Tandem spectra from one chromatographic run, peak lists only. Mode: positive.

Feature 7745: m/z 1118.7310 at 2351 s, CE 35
1100.1711 28%
1063.0594 13%
997.3254 91%
889.3884 40%
743.5364 26%
692.5089 100%
614.3671 77%
496.3978 42%

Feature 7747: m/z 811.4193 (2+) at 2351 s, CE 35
1222.5452 7%
1166.5276 5%
1165.5544 13%
1164.6875 6%
1066.4355 5%
1065.4218 3%
802.0135 5%
793.6442 9%
788.5267 23%
738.0159 3%
736.9442 100%
728.6606 3%
727.8014 3%
722.9717 12%
680.9957 13%
680.2608 41%
666.8802 3%
666.1606 9%

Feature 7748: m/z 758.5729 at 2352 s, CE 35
740.2993 36%
736.8042 10%
731.0729 9%
660.4918 37%
618.4473 9%
617.5338 14%
596.1929 9%
587.0805 13%
575.5441 14%
573.3143 100%
533.3872 36%
506.2706 12%
502.4081 83%
496.4471 62%
480.0797 8%
478.4655 17%
440.5285 8%
422.0919 13%

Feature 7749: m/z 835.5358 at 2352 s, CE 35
818.2562 12%
817.2559 15%
809.5169 8%
803.6827 62%
802.8299 100%
794.3386 64%
785.6866 6%
754.0019 18%
753.0067 92%
752.3642 32%
743.7646 11%
738.6455 10%
696.3382 78%
689.0578 6%
682.3380 20%
642.6069 6%
567.3398 6%
472.3320 10%

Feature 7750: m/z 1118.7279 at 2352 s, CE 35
1100.5854 22%
1063.6575 16%
1060.6609 11%
964.4291 18%
652.6710 100%
502.3428 12%
496.2833 30%

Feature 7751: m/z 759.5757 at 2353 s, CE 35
741.6976 21%
739.1243 9%
702.2335 7%
695.4340 21%
654.3781 7%
630.1990 7%
604.4416 6%
587.4252 9%
574.5351 18%
544.2639 11%
534.1816 15%
533.3120 100%
503.4999 16%
502.2381 17%
478.4861 14%
467.2646 44%
327.0913 9%
324.1005 6%

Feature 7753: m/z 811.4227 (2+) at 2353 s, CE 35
1223.5072 5%
1222.5292 7%
1166.4827 5%
1165.5134 19%
1164.5281 10%
1066.5166 7%
995.5405 5%
802.0881 6%
793.5840 9%
788.4788 23%
737.4739 30%
736.7709 100%
728.0141 6%
723.5408 5%
722.7703 11%
680.9739 14%
680.2535 51%
666.5960 12%

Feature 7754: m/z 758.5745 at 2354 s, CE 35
740.3487 31%
687.2955 15%
674.3672 7%
617.7175 28%
601.5866 12%
589.5498 11%
582.5368 9%
575.9292 7%
573.4487 100%
563.4779 10%
533.3858 58%
520.3878 19%
502.3879 68%
496.3392 19%
494.4175 10%
478.2414 39%
467.2826 23%
222.0752 15%

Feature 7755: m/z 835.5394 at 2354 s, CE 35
826.4918 9%
818.2916 21%
817.2088 18%
812.2499 8%
803.9107 21%
802.9454 100%
802.3258 21%
794.9666 12%
794.2650 58%
753.6978 19%
752.8448 67%
739.5721 8%
738.6946 18%
697.2806 16%
696.3443 52%
682.7205 7%
681.9852 19%
455.0535 9%

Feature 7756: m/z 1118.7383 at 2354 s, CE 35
1061.2432 82%
1021.3851 100%
906.7129 28%
565.2717 63%
515.9627 23%
506.3541 36%

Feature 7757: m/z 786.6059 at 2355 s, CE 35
771.5663 19%
768.5361 78%
645.5496 57%
623.4621 21%
616.3842 20%
610.4931 18%
601.4330 80%
600.1973 19%
589.2161 36%
560.6480 23%
554.0200 100%
547.3079 53%
524.3646 49%
522.2807 19%
502.3158 42%
492.1596 33%
413.1844 20%
269.2787 23%

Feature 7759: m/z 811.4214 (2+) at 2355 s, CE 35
1222.5376 9%
1221.5803 4%
1166.4751 6%
1165.5281 19%
1164.5388 8%
1066.4355 6%
1065.4451 4%
995.4733 4%
793.7797 10%
788.4755 25%
737.4609 29%
736.7662 100%
728.4373 3%
723.5239 6%
722.7545 10%
681.0143 18%
680.2202 48%
666.2383 15%

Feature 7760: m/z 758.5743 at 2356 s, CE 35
740.0945 30%
739.3226 16%
735.6630 12%
713.5850 6%
697.2770 9%
648.9280 6%
617.5523 11%
596.4729 9%
575.6356 14%
573.3965 100%
534.9638 8%
533.2501 61%
502.5540 27%
496.4998 23%
492.4374 7%
479.5864 7%
478.5190 36%
467.2455 44%

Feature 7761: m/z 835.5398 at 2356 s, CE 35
825.4723 6%
818.2493 16%
817.3023 35%
803.5046 58%
802.8146 100%
795.1475 11%
794.3509 64%
780.0804 6%
760.6896 11%
753.7361 32%
752.7410 97%
738.7980 10%
730.4597 7%
696.9965 15%
696.1848 81%
683.5829 6%
682.1214 12%
279.2349 6%

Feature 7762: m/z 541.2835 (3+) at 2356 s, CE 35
737.4194 3%
736.5002 100%
679.6837 2%
525.5305 7%
509.6948 8%
497.8242 2%
491.3966 10%

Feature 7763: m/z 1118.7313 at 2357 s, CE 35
1101.2393 18%
988.8242 21%
953.5660 45%
920.7223 100%
815.2742 44%
612.3090 31%
599.2437 22%

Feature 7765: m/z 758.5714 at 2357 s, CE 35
740.2692 23%
739.5468 16%
714.5798 14%
698.3524 30%
690.3367 10%
617.5115 54%
608.4268 21%
597.2017 14%
585.2646 30%
575.4932 17%
573.4897 100%
533.3163 80%
520.2081 21%
519.1904 16%
496.3199 89%
467.1457 96%
357.0564 19%
225.1582 13%

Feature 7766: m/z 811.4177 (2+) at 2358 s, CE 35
1222.4652 5%
1166.5815 4%
1165.5356 16%
1164.5044 6%
1066.4535 5%
995.4194 3%
794.0613 7%
793.3591 4%
788.5018 18%
738.0200 4%
736.9988 100%
736.3218 11%
728.5674 3%
722.9825 11%
680.5018 41%
679.8240 6%
667.0063 4%
666.3331 13%

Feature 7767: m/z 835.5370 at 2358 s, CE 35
826.1060 7%
821.1122 5%
818.6589 5%
817.6849 19%
812.3958 8%
804.0405 7%
802.9655 100%
794.3917 46%
753.9654 8%
753.1226 40%
738.6103 8%
696.9156 13%
696.2155 35%
687.7394 5%
683.1305 5%
682.1138 17%
673.5981 5%
553.5623 5%

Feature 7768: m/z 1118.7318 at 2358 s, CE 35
1100.6423 100%
954.5308 24%
824.2538 42%
741.4412 37%
700.8925 42%
496.4858 34%

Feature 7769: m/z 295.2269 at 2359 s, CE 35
278.0908 3%
277.2324 100%
267.1797 3%
259.1714 7%
241.2241 3%
238.9394 3%
221.2733 4%
210.1318 2%
163.1014 3%
159.1499 5%
135.1551 5%
107.0741 3%

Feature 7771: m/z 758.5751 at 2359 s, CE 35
740.2510 27%
737.2269 9%
693.0245 14%
617.4782 45%
612.9927 16%
578.0497 10%
573.3990 100%
541.4296 36%
533.2722 96%
525.3232 12%
522.6749 20%
502.2828 34%
496.3965 58%
478.3629 31%
467.3857 42%
422.2642 13%
323.2457 25%
301.3535 19%

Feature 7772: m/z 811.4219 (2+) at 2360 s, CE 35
1222.5730 8%
1221.7667 5%
1166.6259 6%
1165.5568 16%
1164.5259 8%
1066.5234 8%
995.5298 4%
802.1828 5%
793.6978 11%
789.1414 6%
788.3915 17%
737.5519 25%
736.8325 100%
728.0352 5%
723.0413 18%
680.9777 17%
680.2493 51%
666.2670 15%

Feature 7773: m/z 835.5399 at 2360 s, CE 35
826.5473 7%
825.7446 7%
818.2230 7%
817.1946 22%
808.5788 5%
803.5964 26%
802.8434 100%
795.1719 13%
794.2676 50%
753.9261 6%
752.9465 81%
744.6066 7%
738.9839 12%
696.9763 25%
696.1652 38%
687.4040 6%
682.6833 9%
472.2783 5%

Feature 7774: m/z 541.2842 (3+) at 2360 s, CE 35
737.4119 3%
736.5277 100%
680.0001 5%
525.7125 6%
509.7039 11%
497.8500 3%
491.3694 14%
482.0303 2%
340.3597 7%

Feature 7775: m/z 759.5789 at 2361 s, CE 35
748.1490 5%
742.3449 8%
741.2800 21%
672.7463 16%
618.4554 17%
574.4716 24%
534.2963 19%
533.4165 100%
521.6118 7%
503.5096 8%
502.3484 10%
479.2745 6%
468.2650 20%
467.2215 99%
444.3977 4%
439.1199 10%
430.0671 4%
327.2512 6%

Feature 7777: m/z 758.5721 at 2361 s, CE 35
737.1863 16%
727.2744 13%
674.3657 15%
617.5683 36%
573.4730 100%
548.1834 14%
533.4001 49%
514.8357 18%
508.1003 16%
502.3256 94%
501.7007 30%
496.4589 20%
478.3086 82%
476.3268 11%
467.1774 56%
453.3942 14%
428.8812 39%
249.0032 19%

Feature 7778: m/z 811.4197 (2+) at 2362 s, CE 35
1222.4801 6%
1166.5280 6%
1165.5333 14%
1164.4556 6%
1066.4117 6%
1065.3357 4%
802.3633 3%
794.0422 7%
793.3121 5%
788.6816 14%
736.9805 100%
728.0300 4%
723.5554 3%
722.8170 10%
680.9886 12%
680.2371 40%
666.9539 4%
666.1948 10%

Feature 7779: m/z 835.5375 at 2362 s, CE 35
826.1860 6%
818.6801 7%
817.9597 14%
817.1398 13%
803.5835 23%
802.8745 100%
795.0757 20%
794.2420 58%
785.2617 6%
753.5123 25%
752.7676 75%
738.6412 9%
697.0663 11%
696.1165 37%
682.4592 8%
681.5353 6%
472.3314 5%
455.3517 5%

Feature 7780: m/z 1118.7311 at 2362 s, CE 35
1090.5806 24%
1072.8052 27%
833.6223 100%
786.8527 20%
565.3206 77%

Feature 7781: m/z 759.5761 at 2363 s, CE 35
741.3622 5%
738.0519 11%
618.4649 7%
593.3083 4%
576.5690 5%
575.3984 6%
574.3555 27%
549.1577 6%
534.1716 12%
533.2843 100%
503.3570 10%
502.2764 15%
497.5643 21%
496.1318 5%
468.1085 10%
467.2897 88%
371.2591 5%
229.0357 5%

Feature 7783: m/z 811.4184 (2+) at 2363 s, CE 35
1222.5565 8%
1166.4792 7%
1165.5764 17%
1164.7957 10%
1066.4260 8%
995.4333 4%
794.0550 7%
793.2859 6%
789.1263 7%
788.3936 19%
737.4483 30%
736.7786 100%
728.5058 5%
723.5392 4%
722.8631 15%
680.4525 49%
679.7953 9%
666.4814 13%

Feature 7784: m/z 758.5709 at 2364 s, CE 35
741.2159 9%
740.5139 16%
710.5609 8%
676.9300 17%
617.6279 16%
589.1216 6%
575.4602 10%
573.4833 32%
534.0821 10%
533.2583 48%
502.4775 43%
496.3972 47%
478.5699 21%
467.2816 100%
422.1057 13%
341.0688 6%
324.9675 12%
303.3632 13%

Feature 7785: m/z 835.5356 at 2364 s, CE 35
825.7031 10%
817.6277 35%
803.6087 30%
802.8291 100%
799.3535 7%
794.6119 72%
780.6253 7%
753.7027 8%
752.9128 87%
739.6772 8%
738.7247 18%
696.9225 17%
696.1838 54%
694.4772 8%
682.5139 17%
681.5896 7%
673.5132 7%
553.8483 10%

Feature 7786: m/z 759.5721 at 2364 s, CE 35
731.8304 20%
727.4833 8%
661.3577 15%
630.2425 7%
579.2871 15%
574.6183 16%
536.7173 6%
533.9956 30%
533.2167 100%
516.2824 8%
504.2762 12%
503.2667 16%
502.4461 7%
497.4571 10%
496.4370 28%
478.7725 8%
468.4310 25%
467.2666 48%

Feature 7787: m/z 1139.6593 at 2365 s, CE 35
1121.6436 41%
1111.4485 3%
1082.5874 4%
1081.5551 100%
1053.5317 3%
1010.6068 4%

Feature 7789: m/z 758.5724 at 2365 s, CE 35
742.2795 12%
740.3235 26%
714.5070 38%
616.4460 25%
615.3461 15%
575.1921 25%
573.9329 21%
573.2678 83%
533.2050 53%
520.2454 16%
502.2338 100%
496.3284 60%
478.5300 62%
467.4602 26%
341.3231 13%
319.1930 21%
281.1487 13%
261.1992 16%

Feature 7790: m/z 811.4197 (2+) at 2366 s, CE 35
1223.5300 5%
1222.6464 7%
1166.5090 9%
1165.5298 20%
1164.5649 9%
1066.4913 8%
995.5032 5%
802.0588 6%
793.6612 14%
788.5215 23%
737.5084 36%
736.7888 100%
728.1260 6%
722.9575 15%
681.3951 5%
680.3359 60%
666.4138 12%
665.7949 4%

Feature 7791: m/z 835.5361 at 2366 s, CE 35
826.4780 10%
821.0933 4%
817.6224 7%
804.0648 12%
802.9980 100%
794.2725 38%
753.6623 20%
752.7193 57%
745.2267 3%
738.8021 7%
715.2425 7%
696.9467 20%
696.2564 26%
688.5164 3%
683.0928 3%
682.4899 5%
681.7098 7%
472.3345 7%

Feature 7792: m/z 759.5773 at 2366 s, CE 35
741.1094 12%
722.4195 6%
706.4881 8%
673.5425 6%
662.9014 12%
647.3850 6%
628.1285 7%
617.9106 6%
608.3330 6%
579.4800 7%
574.5187 7%
537.2120 5%
533.4783 54%
502.3305 6%
497.4123 5%
467.2539 100%
451.1144 5%
443.3998 5%

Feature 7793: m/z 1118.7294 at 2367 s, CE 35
1100.3914 68%
1056.5503 45%
976.0735 49%
918.1644 56%
908.4528 20%
888.4403 45%
839.4625 52%
779.3344 100%
732.7133 14%
610.4784 21%
496.2781 40%

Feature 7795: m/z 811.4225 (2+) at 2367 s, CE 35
1222.5657 6%
1221.6255 3%
1166.4741 4%
1165.5242 13%
1164.5800 8%
1066.4664 5%
1065.4598 3%
995.3034 3%
802.1210 4%
793.7305 8%
788.5977 15%
736.9704 100%
728.5526 5%
723.5119 5%
722.8247 8%
680.3274 50%
666.4938 9%
665.8625 3%

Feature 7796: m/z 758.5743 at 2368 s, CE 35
740.5112 15%
736.4434 19%
731.4113 9%
704.6181 15%
646.3971 10%
617.3984 26%
597.3557 24%
575.7172 9%
573.3987 94%
546.2995 12%
535.3295 10%
533.4414 28%
532.5587 9%
502.4622 100%
496.3027 50%
478.4061 53%
467.4621 32%
249.0872 9%

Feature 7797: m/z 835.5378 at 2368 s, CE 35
826.4464 13%
817.3820 22%
804.3727 10%
803.4608 67%
802.8118 100%
795.4380 13%
794.4880 70%
793.8216 11%
753.8298 9%
752.8517 77%
740.0508 7%
738.9645 17%
731.2889 6%
696.9693 16%
696.1741 72%
683.4651 10%
682.2991 16%
609.3859 6%

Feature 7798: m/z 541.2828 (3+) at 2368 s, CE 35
737.4119 3%
736.5159 100%
680.0538 5%
582.8710 2%
525.7858 6%
509.7128 9%
497.8944 5%
491.3665 13%
340.3102 2%

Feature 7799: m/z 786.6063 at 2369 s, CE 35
769.3723 5%
768.1797 13%
717.4896 7%
646.0140 6%
645.3688 29%
614.3961 7%
611.9585 6%
601.4441 18%
553.8388 100%
547.6187 18%
537.2405 10%
525.2352 6%
524.4044 21%
502.5879 13%
495.3995 6%
491.3597 18%
319.0921 6%
297.0961 7%

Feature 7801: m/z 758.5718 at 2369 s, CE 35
741.7510 8%
693.2047 11%
678.8398 12%
646.6307 14%
643.8865 14%
617.2386 43%
596.4840 13%
575.3879 13%
573.3035 100%
533.3104 24%
520.2189 10%
502.3461 72%
496.4666 38%
472.8633 10%
467.3740 61%
456.2006 7%
443.6536 12%
311.1905 7%

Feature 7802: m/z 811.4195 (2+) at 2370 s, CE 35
1222.5676 8%
1221.6531 4%
1166.5209 7%
1165.5609 22%
1164.6395 10%
1066.4235 7%
994.5392 4%
794.6159 4%
793.6475 9%
788.5016 20%
737.5553 42%
736.7830 100%
728.4824 7%
723.0018 17%
681.3834 8%
680.3478 67%
667.0568 4%
666.2559 16%

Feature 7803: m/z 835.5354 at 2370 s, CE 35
825.8177 11%
818.1497 5%
817.3638 22%
804.1751 8%
803.0721 100%
795.3911 6%
794.3681 57%
753.7586 12%
752.7574 58%
744.1647 8%
739.1443 9%
696.9915 21%
696.1503 35%
682.8657 11%
681.6783 9%
473.2418 5%
415.3021 4%
408.4852 5%

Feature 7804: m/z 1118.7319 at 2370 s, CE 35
1100.9579 72%
1058.7803 32%
1020.4861 73%
1008.4929 33%
956.5355 100%
884.4335 60%
780.4657 52%
779.1370 84%
722.3513 100%
665.8771 30%
609.4563 30%

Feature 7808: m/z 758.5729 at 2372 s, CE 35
740.4351 25%
617.5324 39%
603.5097 17%
597.4943 21%
573.8880 49%
573.2859 100%
560.4033 26%
549.0942 44%
533.2540 57%
520.1301 23%
502.1651 85%
497.3788 17%
496.3781 81%
478.3654 66%
467.1352 94%
464.7655 27%
434.2589 16%
317.2922 23%

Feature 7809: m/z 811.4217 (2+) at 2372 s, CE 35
1222.5369 8%
1166.4309 6%
1165.4768 17%
1164.4387 8%
1066.4470 7%
1065.7008 5%
995.4070 4%
794.4394 4%
793.6193 9%
788.9958 11%
788.2846 14%
737.4552 36%
736.7734 100%
727.7305 4%
722.9251 15%
681.0219 17%
680.2296 47%
666.4531 18%

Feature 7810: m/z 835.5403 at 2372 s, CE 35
826.2396 9%
817.9865 17%
817.2978 19%
803.5986 41%
802.8832 100%
795.0964 11%
794.2410 38%
780.8876 6%
754.0110 4%
752.9506 83%
738.9116 20%
697.0140 16%
696.1629 48%
687.7306 5%
682.2343 12%
681.6242 5%
473.3393 4%
472.3955 7%

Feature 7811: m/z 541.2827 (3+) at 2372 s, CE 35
736.4850 100%
680.0588 4%
582.8548 2%
525.7674 5%
509.6866 10%
497.6498 3%
491.3461 14%

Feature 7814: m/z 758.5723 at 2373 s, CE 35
740.8139 19%
736.4116 30%
699.9096 100%
676.5117 14%
617.6391 49%
573.3399 82%
549.6107 12%
533.1582 14%
520.4370 22%
519.5936 20%
502.3359 83%
496.4118 87%
478.9282 19%
478.2012 44%
476.4553 26%
467.2652 28%
419.2429 16%
265.1182 24%

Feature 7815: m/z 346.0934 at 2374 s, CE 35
277.9775 100%

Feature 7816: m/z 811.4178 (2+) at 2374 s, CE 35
1222.6586 8%
1221.5927 6%
1166.5774 5%
1165.5245 19%
1164.4724 10%
1066.4427 7%
1065.3254 4%
802.1456 5%
793.7300 10%
788.5576 26%
737.4810 35%
736.7792 100%
728.0898 10%
723.0148 17%
681.3843 4%
680.5231 48%
679.8842 15%
666.2463 12%

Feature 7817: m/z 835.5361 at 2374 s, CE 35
825.5912 7%
821.4039 5%
818.6948 9%
817.5885 20%
816.4333 5%
804.0658 9%
803.0812 100%
802.1003 5%
795.2256 12%
794.2020 47%
753.8434 5%
752.8909 72%
738.7679 12%
696.3865 54%
695.7482 6%
682.4059 10%
681.4726 6%
373.1191 5%

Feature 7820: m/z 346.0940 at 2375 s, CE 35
277.9810 100%

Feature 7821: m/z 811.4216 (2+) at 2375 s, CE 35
1222.5327 8%
1166.4915 5%
1165.4614 16%
1164.4778 8%
1066.4867 5%
1065.4402 3%
995.5190 3%
793.9411 9%
793.2928 4%
788.5245 20%
737.9047 5%
736.9151 100%
728.0984 5%
723.7057 3%
722.8282 10%
680.9387 14%
680.2561 42%
666.3777 15%

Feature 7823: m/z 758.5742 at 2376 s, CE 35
740.1454 15%
707.7006 14%
697.4011 9%
639.5704 20%
635.7830 11%
630.6852 10%
604.6582 10%
595.3776 18%
578.4871 12%
573.4166 100%
533.3524 12%
520.2227 9%
503.1360 50%
502.3829 37%
496.3372 75%
492.7924 15%
478.3616 65%
467.2181 30%

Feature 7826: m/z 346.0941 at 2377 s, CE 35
278.0255 100%

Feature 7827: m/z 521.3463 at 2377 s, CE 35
503.3957 100%
502.3032 32%
185.1105 7%
184.0361 40%

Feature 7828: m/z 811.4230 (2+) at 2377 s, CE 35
1222.5050 6%
1221.6697 3%
1166.5792 5%
1165.5603 16%
1164.6227 9%
1066.5017 5%
1065.5315 3%
995.5083 4%
793.6703 6%
788.5417 18%
738.0113 6%
736.9318 100%
723.6095 3%
722.7823 9%
681.6122 3%
680.4965 42%
679.7957 5%
666.2337 10%

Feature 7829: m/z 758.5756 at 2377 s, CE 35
740.2742 21%
702.5677 6%
641.3891 6%
617.6395 31%
599.3617 7%
589.5781 9%
585.1921 26%
575.4313 10%
573.3622 100%
520.1086 8%
507.4445 7%
502.5020 23%
496.4591 8%
478.4995 34%
475.2539 7%
467.1928 18%
356.7948 9%
281.0814 5%

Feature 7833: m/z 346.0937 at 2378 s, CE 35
277.9573 100%

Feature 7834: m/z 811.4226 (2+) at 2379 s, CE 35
1222.5150 7%
1166.5283 4%
1165.5546 13%
1164.5562 8%
1066.5400 5%
1065.4299 4%
995.4387 3%
801.9280 3%
793.7515 8%
788.5100 17%
737.9204 4%
736.9578 100%
728.1959 4%
723.0068 16%
681.0291 11%
680.2076 37%
666.4805 10%
665.8199 3%

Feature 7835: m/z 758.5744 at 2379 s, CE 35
740.3296 14%
707.9861 6%
684.3135 6%
666.4976 25%
659.6544 8%
620.2996 11%
617.4164 11%
573.4305 100%
535.6188 11%
502.4285 77%
497.9324 8%
496.4021 42%
493.5674 6%
487.8245 10%
478.4239 43%
477.7025 9%
428.7827 9%
249.2981 7%

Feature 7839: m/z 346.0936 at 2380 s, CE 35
278.0323 100%

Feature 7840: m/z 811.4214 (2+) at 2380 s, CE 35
1222.5854 7%
1166.4551 5%
1165.5605 15%
1164.5364 7%
1066.4487 6%
1065.4734 3%
995.4454 3%
801.9659 4%
794.1182 6%
788.4655 17%
736.9651 100%
728.4747 3%
722.9486 14%
681.4683 5%
680.4623 45%
679.8089 9%
666.9435 4%
666.2060 11%

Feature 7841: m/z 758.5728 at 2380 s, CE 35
740.9608 17%
740.3107 13%
721.0672 11%
660.4094 10%
617.0626 10%
575.6086 7%
573.3254 35%
568.7223 11%
520.2938 8%
502.1606 100%
496.3759 44%
478.3022 70%
477.1355 17%
432.7865 24%
340.8564 10%
307.2683 8%
281.1222 7%
250.9812 11%

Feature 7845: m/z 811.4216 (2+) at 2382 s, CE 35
1222.4873 7%
1221.4778 4%
1166.4634 6%
1165.5139 16%
1164.4280 8%
1066.4851 6%
995.4327 4%
793.7058 10%
789.0988 6%
788.3754 18%
737.5309 25%
736.8132 100%
727.9610 4%
722.9898 15%
681.0002 13%
680.2526 45%
667.0455 4%
666.2808 13%

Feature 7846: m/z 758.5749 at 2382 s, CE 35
741.6055 30%
740.5327 43%
680.5695 7%
654.1509 12%
645.4457 8%
617.4758 36%
616.8394 15%
573.4114 65%
547.0091 5%
519.3585 8%
502.5260 100%
496.3835 72%
480.3793 16%
478.4722 58%
467.4349 8%
460.2691 6%
429.0368 10%
299.3455 8%

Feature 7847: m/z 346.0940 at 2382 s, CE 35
277.9879 100%

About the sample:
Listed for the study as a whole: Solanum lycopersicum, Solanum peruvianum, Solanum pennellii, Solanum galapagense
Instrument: LTQ-FT (Thermo Fisher Scientific)
Sample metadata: organism: Solanum habrochaites; cultivar: LA1777; tissue: fruit
Dataset: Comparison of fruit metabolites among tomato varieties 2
